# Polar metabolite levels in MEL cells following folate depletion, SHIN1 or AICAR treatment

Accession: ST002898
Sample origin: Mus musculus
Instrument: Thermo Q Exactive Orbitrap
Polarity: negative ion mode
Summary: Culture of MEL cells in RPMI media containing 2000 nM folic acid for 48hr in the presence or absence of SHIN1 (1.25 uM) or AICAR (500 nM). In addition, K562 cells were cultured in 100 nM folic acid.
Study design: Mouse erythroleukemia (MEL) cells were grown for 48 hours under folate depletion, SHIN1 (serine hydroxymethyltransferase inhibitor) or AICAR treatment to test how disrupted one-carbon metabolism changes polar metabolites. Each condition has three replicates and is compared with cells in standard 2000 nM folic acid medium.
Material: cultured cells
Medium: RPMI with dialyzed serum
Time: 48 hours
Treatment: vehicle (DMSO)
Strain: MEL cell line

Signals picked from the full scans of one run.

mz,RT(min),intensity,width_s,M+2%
372.971,3.29,7.2e4,16,-
140.035,3.31,5.2e5,23,-
241.046,3.31,4.9e5,16,-
95.980,3.31,3.5e5,171,-
183.077,3.31,2.1e5,19,-
229.082,3.31,2.0e5,17,-
399.068,3.31,1.1e5,24,-
365.092,3.31,8.8e4,41,-
393.086,3.31,8.7e4,53,-
100.016,3.31,7.7e4,14,-
216.033,3.31,7.5e4,17,-
300.083,3.31,7.4e4,24,-
151.051,3.34,6.2e5,37,-
451.084,3.34,2.8e5,14,-
99.045,3.34,1.3e5,17,-
420.078,3.34,1.2e5,10,-
128.011,3.34,9.7e4,19,-
406.080,3.34,8.3e4,13,-
126.056,3.34,7.2e4,10,-
351.057,3.36,3.0e5,13,-
196.061,3.36,2.9e5,17,-
299.040,3.36,2.5e5,16,-
124.040,3.36,1.9e5,21,-
86.025,3.36,1.8e5,20,-
345.063,3.36,1.5e5,11,-
158.022,3.36,1.1e5,14,-
285.083,3.36,8.6e4,14,-
91.040,3.38,8.1e5,9,-
320.067,3.38,7.7e5,11,-
284.060,3.38,7.2e5,23,-
257.030,3.38,3.5e5,16,-
158.046,3.38,3.0e5,27,-
259.056,3.38,1.7e5,24,-
253.019,3.38,1.7e5,23,-
203.067,3.38,1.4e5,21,-
357.094,3.38,1.3e5,30,-
234.061,3.38,9.2e4,26,-
187.016,3.41,4.1e5,14,-
363.074,3.41,4.0e5,16,-
187.017,3.41,3.3e5,13,-
